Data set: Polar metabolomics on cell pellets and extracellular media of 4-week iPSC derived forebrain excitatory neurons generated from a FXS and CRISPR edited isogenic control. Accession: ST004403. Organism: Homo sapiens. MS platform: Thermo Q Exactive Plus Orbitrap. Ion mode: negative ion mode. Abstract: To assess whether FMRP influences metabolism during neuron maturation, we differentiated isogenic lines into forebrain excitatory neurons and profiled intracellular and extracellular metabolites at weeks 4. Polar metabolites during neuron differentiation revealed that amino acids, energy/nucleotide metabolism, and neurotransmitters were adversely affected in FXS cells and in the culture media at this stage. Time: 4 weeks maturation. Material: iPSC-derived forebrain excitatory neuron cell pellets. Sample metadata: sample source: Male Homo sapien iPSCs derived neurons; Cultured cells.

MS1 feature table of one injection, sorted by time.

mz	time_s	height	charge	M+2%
197.057	73	9.6e4	-	-
204.052	73	6.9e4	-	-
253.085	75	1.3e5	1	-
181.051	75	1.2e5	-	-
186.067	75	1.1e5	-	-
239.069	75	1.0e5	-	-
129.045	75	9.8e4	-	-
176.093	75	9.4e4	-	-
201.041	75	9.2e4	-	-
199.081	75	8.4e4	-	-
163.069	75	8.4e4	-	-
171.030	75	7.2e4	-	-
178.098	75	7.0e4	-	-
174.030	75	6.7e4	-	-
245.079	75	6.2e4	-	-
205.109	75	6.0e4	-	-
283.132	75	5.8e4	-	-
117.020	76	3.1e5	-	-
141.020	76	8.3e4	-	-
181.072	76	7.7e4	-	-
167.045	76	7.5e4	-	-
144.043	76	7.2e4	-	-
174.086	76	7.1e4	-	-
105.032	76	6.0e4	-	-
143.082	76	5.8e4	-	-
106.048	78	1.8e5	-	-
117.055	78	5.7e4	-	-
194.905	79	4.6e5	-	-
228.932	79	4.1e5	-	-
268.925	79	2.1e5	-	-
334.897	79	1.8e5	-	-
80.010	79	1.5e5	-	-
400.868	79	1.4e5	-	-
122.966	79	1.1e5	-	-
188.939	79	1.1e5	-	-
294.904	79	1.1e5	-	-
112.014	79	7.0e4	-	-
185.111	79	6.8e4	-	-
82.945	80	6.0e4	-	-
220.936	80	5.7e4	-	-
117.020	82	1.9e5	-	-
154.946	82	1.0e5	-	-
165.066	82	5.8e4	-	-
221.068	83	6.1e4	-	-
164.065	83	6.1e4	-	-
134.059	83	5.9e4	-	-
199.081	83	5.8e4	-	-
123.038	83	5.6e4	-	-
220.146	85	5.9e4	-	-
106.036	86	9.7e4	-	-
115.058	86	7.3e4	-	-
217.109	86	5.9e4	-	-
170.072	88	8.7e4	-	-
195.067	88	7.7e4	-	-
131.060	88	7.0e4	-	-
163.070	88	6.1e4	-	-
141.091	88	6.0e4	-	-
170.996	89	1.2e5	-	-
126.904	89	6.6e4	-	-
144.066	89	6.3e4	-	-
198.954	91	8.4e4	-	-
185.111	91	5.8e4	-	-
106.036	92	8.4e4	-	-
96.976	94	7.9e4	-	-
170.071	94	7.0e4	-	-
113.060	94	5.5e4	-	-
123.044	95	9.1e4	-	-
127.075	95	6.4e4	-	-
85.039	95	6.4e4	-	-
167.045	95	6.1e4	-	-
204.913	95	5.8e4	-	-
134.046	96	1.8e5	-	-
103.039	96	8.0e4	-	-
155.082	96	5.7e4	-	-
194.056	98	6.0e4	-	-
260.094	98	5.5e4	-	-
100.998	101	1.6e5	-	-
109.003	101	1.2e5	-	-
124.014	101	8.4e4	-	-
141.020	101	6.7e4	-	-
215.068	101	6.5e4	-	-
112.003	101	6.5e4	-	-
215.057	101	6.4e4	-	-
127.014	101	6.3e4	-	-
164.065	101	6.3e4	-	-
176.093	101	6.2e4	-	-
134.059	101	6.1e4	-	-
125.054	101	6.1e4	-	-
176.065	101	6.0e4	-	-
188.046	101	5.7e4	-	-
145.059	101	5.7e4	-	-
192.077	102	7.1e4	-	-
163.070	102	6.5e4	-	-
174.030	102	5.7e4	-	-
189.089	104	8.2e4	-	-
139.975	104	7.2e4	-	-
165.066	104	6.8e4	-	-
190.081	104	6.8e4	-	-
168.049	104	6.4e4	-	-
259.095	104	6.4e4	-	-
